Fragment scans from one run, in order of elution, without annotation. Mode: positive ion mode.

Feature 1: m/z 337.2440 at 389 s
125.034	708
147.114	999
161.136	572
173.022	657
220.186	777
248.189	564
254.250	564
255.214	674
273.215	781
302.283	754
303.290	896
318.126	606
319.233	768
320.208	640

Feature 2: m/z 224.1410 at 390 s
58.065	46
60.080	57
79.055	55
93.070	292
94.073	43
100.112	39
101.950	182
119.050	47
121.065	388
122.068	39
142.977	51
165.055	999
166.053	81
166.063	84

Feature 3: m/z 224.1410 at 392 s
60.081	39
79.054	74
91.053	26
93.071	247
94.073	33
100.113	91
101.950	255
119.053	52
121.066	371
122.067	51
137.965	33
142.976	37
165.056	999
166.058	93

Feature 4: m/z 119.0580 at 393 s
65.040	52
77.040	96
82.052	35
91.055	999
92.059	85
93.071	88
109.062	37

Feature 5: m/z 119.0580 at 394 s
58.065	43
58.075	49
65.040	36
76.961	34
77.038	158
77.044	39
78.046	72
79.018	80
91.053	999
92.057	74
109.066	50
114.872	40

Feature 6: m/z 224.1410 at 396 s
69.070	31
79.056	75
93.070	267
100.112	50
101.951	366
119.052	26
121.066	247
122.068	29
141.934	38
165.056	999
166.059	90

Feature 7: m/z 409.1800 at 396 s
136.050	105
137.055	69
139.036	107
203.106	77
245.049	83
248.028	160
257.042	999
258.055	167
301.145	69
364.263	87
365.276	103
371.158	101
372.327	79
379.081	126

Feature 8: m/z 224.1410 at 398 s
58.063	22
79.054	59
93.070	298
99.969	29
100.113	41
101.950	254
119.053	32
121.065	199
137.964	22
142.977	56
143.118	25
165.055	999
166.059	71
182.956	26

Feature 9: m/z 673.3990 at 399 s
177.091	29
207.099	247
208.103	32
283.152	999
284.153	171
285.157	20
359.203	408
360.208	61

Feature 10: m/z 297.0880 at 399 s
83.086	107
134.006	29
169.973	27
197.968	82
214.995	999
215.998	110
216.991	81

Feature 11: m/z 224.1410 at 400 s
60.080	23
79.055	98
83.085	21
93.069	250
100.113	53
100.119	22
101.951	252
119.048	38
121.065	269
142.977	60
160.088	21
165.056	999
166.059	113
182.967	36

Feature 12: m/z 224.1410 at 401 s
58.066	49
79.053	60
91.055	51
93.071	359
99.969	35
100.112	83
101.950	373
119.052	69
121.066	333
137.968	69
142.980	52
165.055	999
166.058	92
182.958	34

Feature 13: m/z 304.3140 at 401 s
58.065	41
91.055	274
139.040	147
181.048	43
212.238	999
213.243	139
214.167	38
223.060	43

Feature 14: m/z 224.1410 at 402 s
58.065	24
60.082	33
79.053	38
91.052	28
93.071	279
100.112	34
101.951	276
119.049	62
121.065	241
137.967	41
142.977	27
165.055	999
166.060	54
182.963	36

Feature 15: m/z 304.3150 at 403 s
58.066	48
91.055	555
92.060	94
139.037	143
212.237	999
213.241	249
223.097	42

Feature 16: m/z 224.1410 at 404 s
58.067	54
79.055	60
91.056	35
93.070	340
99.970	38
100.111	58
101.951	298
119.048	31
121.066	300
122.069	28
137.964	25
142.978	32
165.055	999
166.058	89

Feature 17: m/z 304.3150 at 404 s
91.053	464
92.058	52
139.039	112
181.058	46
212.237	999
213.237	111

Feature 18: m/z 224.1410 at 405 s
58.064	36
60.083	29
79.055	81
83.085	27
91.054	71
93.071	386
99.970	62
100.111	78
101.950	460
119.050	56
121.065	268
122.070	62
165.055	999
166.062	138

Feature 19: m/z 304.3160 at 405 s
58.064	64
81.034	45
91.055	511
92.056	49
100.115	42
139.038	192
181.051	67
189.132	53
212.237	999
213.241	203

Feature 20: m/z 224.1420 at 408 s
58.064	46
79.055	107
91.054	58
93.070	373
99.967	53
100.113	46
101.951	386
102.928	47
119.050	122
121.065	373
137.963	46
165.055	999
166.060	80
182.961	74

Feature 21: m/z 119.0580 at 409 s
58.067	28
65.038	30
77.039	71
91.055	999
92.056	51
92.063	34
102.056	24
109.065	27

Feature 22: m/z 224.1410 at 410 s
58.066	34
60.082	31
79.054	84
93.070	334
99.968	49
100.112	78
101.950	354
119.050	47
121.065	311
122.070	28
141.965	42
142.976	57
165.055	999
166.058	111

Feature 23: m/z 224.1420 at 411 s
79.054	87
93.071	326
94.072	26
100.112	23
101.951	299
119.050	56
121.065	354
122.067	32
137.967	29
142.977	49
165.055	999
166.058	100
166.069	25
205.201	29

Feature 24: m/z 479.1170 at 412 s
157.120	286
204.086	405
229.042	335
270.239	465
317.151	292
329.149	424
359.086	416
372.292	664
378.268	351
396.113	848
397.111	324
398.109	999
402.057	778
416.312	491

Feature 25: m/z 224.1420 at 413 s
60.080	45
79.054	38
93.070	345
94.074	49
99.967	63
100.115	36
101.951	301
119.048	32
121.066	283
137.966	25
142.976	46
143.119	37
165.056	999
166.054	75

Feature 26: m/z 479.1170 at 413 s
168.120	290
268.977	877
319.044	665
328.082	281
337.265	661
337.283	999
338.290	331
378.026	307
396.117	954
398.104	289
400.109	298
441.287	841
441.312	579
465.313	426

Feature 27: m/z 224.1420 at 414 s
60.081	48
79.055	55
91.054	30
93.070	412
99.971	40
100.112	47
101.951	302
119.050	30
121.066	272
138.974	54
141.932	54
142.979	66
165.055	999
166.061	94

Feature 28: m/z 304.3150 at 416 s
91.049	196
91.056	463
109.101	488
139.039	726
141.030	253
142.034	246
160.984	227
181.054	235
184.882	245
212.236	999
223.107	638
226.070	257
226.087	246
257.226	249

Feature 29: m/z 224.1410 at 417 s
60.081	35
79.054	58
91.055	47
93.071	340
99.969	42
100.112	69
101.950	214
101.963	49
119.049	63
121.065	393
165.055	999
166.058	124
207.031	138
209.027	35

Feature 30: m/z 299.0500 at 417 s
72.045	115
105.033	20
132.048	999
133.052	88
134.045	34
257.152	27
262.813	27
282.052	27
283.054	22

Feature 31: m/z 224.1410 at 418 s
58.067	41
79.054	97
93.071	252
94.072	36
99.970	33
100.112	36
101.951	223
119.050	42
121.065	208
141.937	40
142.974	34
165.055	999
166.059	50
207.030	53

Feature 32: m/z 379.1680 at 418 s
85.065	66
119.049	999
120.054	61
199.067	23
221.111	111
221.123	83
222.116	27
251.094	20
278.148	70
333.146	42
337.194	45
339.239	25
365.077	22

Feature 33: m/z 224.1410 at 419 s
58.065	39
60.078	35
79.054	71
91.053	53
93.071	278
94.077	44
100.113	46
101.950	329
119.049	52
121.066	360
138.971	34
142.976	65
165.055	999
166.058	183

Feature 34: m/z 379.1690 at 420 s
91.055	56
119.050	999
120.052	120
123.111	70
169.143	48
221.118	457
229.036	48
243.102	111
250.116	44
265.249	51
275.203	65
318.254	56
340.254	122
359.179	83

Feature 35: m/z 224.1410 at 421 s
60.080	36
79.054	99
91.054	51
93.070	250
100.112	39
101.951	376
119.051	39
121.066	261
137.962	35
141.936	58
142.977	43
165.056	999
166.059	86
171.051	33

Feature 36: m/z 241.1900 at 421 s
74.061	35
88.077	77
102.092	61
114.956	29
116.106	29
200.201	999
201.204	131

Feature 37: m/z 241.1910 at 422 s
71.085	41
74.060	29
88.075	199
102.094	81
114.957	74
143.084	33
149.088	27
160.946	52
162.944	30
179.086	28
200.189	185
200.203	999
201.205	144
202.053	33

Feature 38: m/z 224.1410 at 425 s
58.065	48
79.055	103
91.053	30
93.070	349
99.970	50
100.115	39
101.950	201
119.050	49
121.066	276
122.069	37
142.979	31
144.138	133
165.056	999
166.058	72

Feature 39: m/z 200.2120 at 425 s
83.088	410
85.101	296
95.087	288
100.075	312
102.093	465
116.109	999
117.962	788
128.057	352
144.136	276
160.950	425
179.851	266
181.969	283
184.089	306
185.133	266

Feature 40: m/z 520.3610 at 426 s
86.098	25
104.108	624
105.111	51
184.074	999
185.069	36
185.083	40
258.110	43
337.277	23
396.118	27
502.326	236
503.329	91

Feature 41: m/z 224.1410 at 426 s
58.065	31
60.080	37
79.054	54
91.054	34
93.070	247
100.113	24
101.951	225
121.065	337
142.976	45
165.056	999
166.057	102
166.069	37

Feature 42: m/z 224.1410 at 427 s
79.054	120
91.054	20
93.071	283
99.970	32
100.113	39
101.951	226
119.049	27
121.065	295
122.070	44
137.966	32
165.055	999
166.059	70

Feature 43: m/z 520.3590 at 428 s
104.107	568
153.105	66
184.073	999
185.082	59
288.117	94
343.129	62
396.116	95
397.117	57
397.135	56
398.118	134
437.296	60
440.157	62
502.329	270
503.327	86

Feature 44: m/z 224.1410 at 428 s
58.065	55
60.081	36
79.055	96
93.070	366
98.960	33
99.972	32
100.112	67
101.950	262
119.049	43
121.065	321
137.966	39
138.972	42
165.055	999
166.061	72

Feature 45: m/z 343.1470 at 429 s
83.085	46
88.074	324
93.070	41
106.085	52
107.089	42
211.207	112
222.977	125
240.231	999
241.234	174
246.158	42
267.067	61
283.262	147
301.076	46
343.145	54

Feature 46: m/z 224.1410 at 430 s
79.055	105
91.057	29
93.071	383
99.967	39
100.111	40
101.950	176
119.050	68
121.065	309
141.936	23
142.985	24
165.055	999
166.051	36
166.064	49
182.964	27

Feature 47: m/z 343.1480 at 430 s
88.076	746
106.086	196
142.070	84
211.206	164
222.976	161
240.230	999
240.242	433
241.234	275
242.238	112
254.236	80
283.262	323
297.304	108
301.073	109
327.238	77

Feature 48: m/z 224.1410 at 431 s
79.054	74
91.056	33
93.070	297
99.971	34
100.113	36
101.951	213
119.049	34
121.066	222
122.069	43
137.966	39
141.937	29
142.976	51
165.055	999
166.056	123

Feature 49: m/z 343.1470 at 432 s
88.076	336
106.088	91
132.053	99
193.150	66
211.209	84
240.233	999
241.235	241
283.263	379
284.282	90
285.145	76
297.301	161
305.212	67
308.296	102
326.308	73

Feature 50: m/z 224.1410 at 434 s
58.065	35
60.081	36
79.055	74
93.071	305
99.971	29
100.112	45
101.941	35
101.950	209
119.049	44
121.065	253
122.069	52
143.122	42
165.055	999
166.058	81

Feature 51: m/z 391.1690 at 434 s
109.098	134
113.090	108
135.105	211
149.023	999
150.024	126
161.098	150
167.036	140
224.063	120
275.089	118
293.175	181
309.156	229
316.224	114
353.230	128
391.173	148

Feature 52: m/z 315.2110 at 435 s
187.112	999
188.116	144
199.113	80
213.126	56
227.143	37
269.190	134
270.189	21
273.153	35

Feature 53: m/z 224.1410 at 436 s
58.066	35
79.053	126
93.070	350
99.968	29
100.113	94
101.950	179
119.048	21
121.066	392
137.967	45
142.978	32
153.021	29
165.055	999
166.058	150
182.960	26

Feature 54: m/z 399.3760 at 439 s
283.264	126
284.270	27
296.295	999
297.298	245
298.297	21

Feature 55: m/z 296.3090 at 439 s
67.055	245
95.087	236
109.103	348
198.130	692
211.149	586
215.889	329
239.148	239
241.137	427
253.193	999
254.159	267
256.258	446
278.213	902
279.229	992
280.236	447

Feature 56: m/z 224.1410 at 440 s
58.066	51
60.081	21
79.054	75
91.055	48
93.070	319
99.971	24
100.114	69
101.951	245
119.048	24
121.065	259
122.068	35
142.976	32
165.055	999
166.057	73

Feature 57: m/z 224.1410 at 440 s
58.066	39
79.055	98
93.070	302
99.969	41
100.114	44
101.951	241
121.065	323
122.070	30
137.965	56
138.967	27
142.975	57
165.055	999
166.062	97
182.968	31

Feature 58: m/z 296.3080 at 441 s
91.054	484
105.072	209
119.048	350
121.103	219
137.057	682
145.101	999
198.129	522
241.134	767
253.197	321
255.123	212
256.266	259
257.273	388
279.232	731
282.279	264

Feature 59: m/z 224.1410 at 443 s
58.065	80
60.072	33
79.055	78
91.056	58
93.070	368
99.969	38
101.951	387
119.048	63
121.065	398
138.968	40
142.954	36
142.976	66
165.055	999
166.060	110

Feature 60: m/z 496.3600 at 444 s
104.108	702
105.112	33
184.074	999
185.076	42
258.111	28
313.273	39
478.330	235
479.335	96

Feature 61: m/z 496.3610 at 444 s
104.107	593
105.112	29
184.073	999
185.079	75
258.113	28
478.328	288
479.330	83

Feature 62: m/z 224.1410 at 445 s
60.081	36
79.055	92
83.086	40
93.071	400
99.969	45
100.112	32
101.951	278
109.102	54
119.048	49
121.066	245
142.980	30
143.118	30
165.056	999
166.057	83

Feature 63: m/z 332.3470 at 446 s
91.055	448
240.269	999
241.270	141

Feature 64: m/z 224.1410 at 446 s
58.065	25
79.054	81
91.054	77
93.070	267
94.075	47
100.111	55
101.950	266
119.049	61
121.066	294
122.070	26
142.978	32
147.043	25
165.056	999
166.062	99

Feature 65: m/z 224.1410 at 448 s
58.066	26
60.080	76
79.056	58
91.055	36
93.070	350
100.113	68
101.116	27
101.951	307
121.065	202
122.067	65
138.971	39
165.055	999
166.061	119
182.956	30

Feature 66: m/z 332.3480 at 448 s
91.056	532
240.269	999
241.270	162

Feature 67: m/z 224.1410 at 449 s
58.067	35
60.081	43
79.055	52
91.053	33
93.070	400
99.968	29
100.111	55
101.949	247
119.048	31
121.066	291
138.972	31
141.933	62
165.055	999
166.060	119

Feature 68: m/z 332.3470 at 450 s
91.055	323
92.057	62
240.268	999
241.268	142
291.140	49

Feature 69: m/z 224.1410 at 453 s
60.079	39
79.054	94
83.087	44
93.070	425
94.072	71
99.969	38
100.113	60
101.950	228
119.048	58
121.066	246
142.979	72
165.055	999
166.060	206
182.963	32

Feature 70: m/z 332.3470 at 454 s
91.055	391
92.053	56
240.269	999
241.268	175
241.278	93
293.208	149

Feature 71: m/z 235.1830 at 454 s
57.071	99
138.066	47
179.107	999
180.110	175
195.088	157
195.933	42
219.139	46

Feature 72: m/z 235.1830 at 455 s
83.086	43
108.094	28
119.053	29
123.046	30
133.104	29
138.067	56
179.107	999
180.109	91
195.089	180
195.927	35
196.087	29
197.924	27
219.214	32

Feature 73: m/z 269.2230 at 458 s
57.067	133
67.055	159
83.087	192
95.087	340
97.101	215
99.083	134
113.099	999
123.117	232
133.103	142
141.128	150
217.195	188
228.231	154
240.240	213
253.221	131

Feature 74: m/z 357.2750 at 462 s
69.068	132
139.073	140
200.141	98
255.213	152
273.222	274
296.289	92
297.245	219
301.212	183
317.204	444
317.222	169
318.209	230
319.226	999
320.230	220
342.870	118

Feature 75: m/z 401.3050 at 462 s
83.053	60
97.100	60
109.104	121
119.050	302
151.114	70
200.081	61
250.104	163
262.105	67
280.988	80
283.261	999
297.301	110
339.194	67
359.150	88
363.164	94

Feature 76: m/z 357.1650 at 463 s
68.950	225
89.044	363
101.983	246
105.073	219
129.052	242
157.012	205
193.011	209
275.712	367
297.242	999
315.176	211
317.212	811
319.219	444
319.234	348
340.225	239

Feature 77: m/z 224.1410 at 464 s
58.065	40
60.081	36
79.055	124
91.053	42
93.070	288
99.968	31
101.950	165
119.050	77
121.066	259
122.067	31
141.937	48
165.056	999
166.059	72
178.127	35

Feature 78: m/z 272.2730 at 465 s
62.060	999
71.086	139
81.068	123
85.102	56
95.086	165
109.101	50
123.117	54
150.130	52
163.041	43
193.135	127
211.208	79
254.248	330
255.232	846
256.238	158

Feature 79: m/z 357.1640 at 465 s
105.069	376
121.065	244
149.126	259
157.128	191
163.149	236
221.153	289
225.228	182
264.240	262
268.148	215
281.173	197
307.133	203
316.928	244
317.205	999
339.235	176

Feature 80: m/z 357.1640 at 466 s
95.085	247
113.093	338
159.086	405
165.124	229
182.160	251
189.162	229
244.791	338
251.090	251
278.159	255
297.238	395
297.263	281
317.154	676
317.205	999
331.082	236

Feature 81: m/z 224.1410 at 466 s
58.066	30
79.054	48
91.054	22
93.071	298
99.970	30
100.112	35
101.951	97
121.065	229
137.964	25
138.970	25
143.114	24
165.055	999
166.057	75
182.968	30

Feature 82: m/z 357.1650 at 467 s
106.051	999
118.065	209
136.109	185
187.105	215
237.113	308
253.017	162
281.261	203
287.065	156
288.215	206
317.186	327
317.211	391
319.010	165
329.159	156
341.211	179

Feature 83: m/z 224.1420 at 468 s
58.065	28
60.082	25
79.056	67
93.070	324
101.951	133
105.034	86
119.053	30
121.065	275
122.070	37
137.964	40
138.969	33
147.045	38
165.056	999
166.058	77

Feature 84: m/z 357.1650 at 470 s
103.056	580
165.090	567
177.091	428
181.119	826
227.135	558
228.126	447
236.849	523
291.158	561
297.247	428
317.190	597
317.211	743
319.218	999
343.165	466
343.234	473

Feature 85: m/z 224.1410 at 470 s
58.064	27
79.055	105
91.054	24
93.070	217
101.950	118
105.036	80
119.045	23
119.053	33
120.054	33
121.064	253
137.966	40
142.979	25
165.055	999
166.058	89

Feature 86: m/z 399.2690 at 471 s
55.054	26
57.070	50
83.086	157
98.984	44
101.097	250
143.011	117
199.073	999
200.077	59
243.100	38
296.297	29
299.162	501
300.166	63
357.148	88
358.151	39

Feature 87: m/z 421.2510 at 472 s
146.983	260
203.045	109
221.056	144
321.144	999
322.147	121
341.175	42

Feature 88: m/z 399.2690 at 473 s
57.070	45
83.085	135
98.984	34
101.097	196
124.999	31
143.011	111
199.073	999
200.078	58
243.098	42
283.259	26
299.162	525
300.164	65
357.146	165
358.149	61

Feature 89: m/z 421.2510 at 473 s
146.983	289
203.046	97
221.056	176
321.143	999
322.146	103
341.174	76

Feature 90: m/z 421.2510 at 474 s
137.131	30
146.982	182
203.045	105
221.055	81
321.144	999
322.135	39
322.149	124
323.150	41
341.177	169
342.175	40
343.129	48
347.287	30

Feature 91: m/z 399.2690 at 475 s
83.086	150
98.983	56
101.095	194
143.009	92
199.073	999
200.075	49
243.097	47
283.266	149
299.161	465
300.167	82
311.304	67
357.145	683
358.148	368
359.147	125

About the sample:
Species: Camellia sinensis
Material: green tea
Study: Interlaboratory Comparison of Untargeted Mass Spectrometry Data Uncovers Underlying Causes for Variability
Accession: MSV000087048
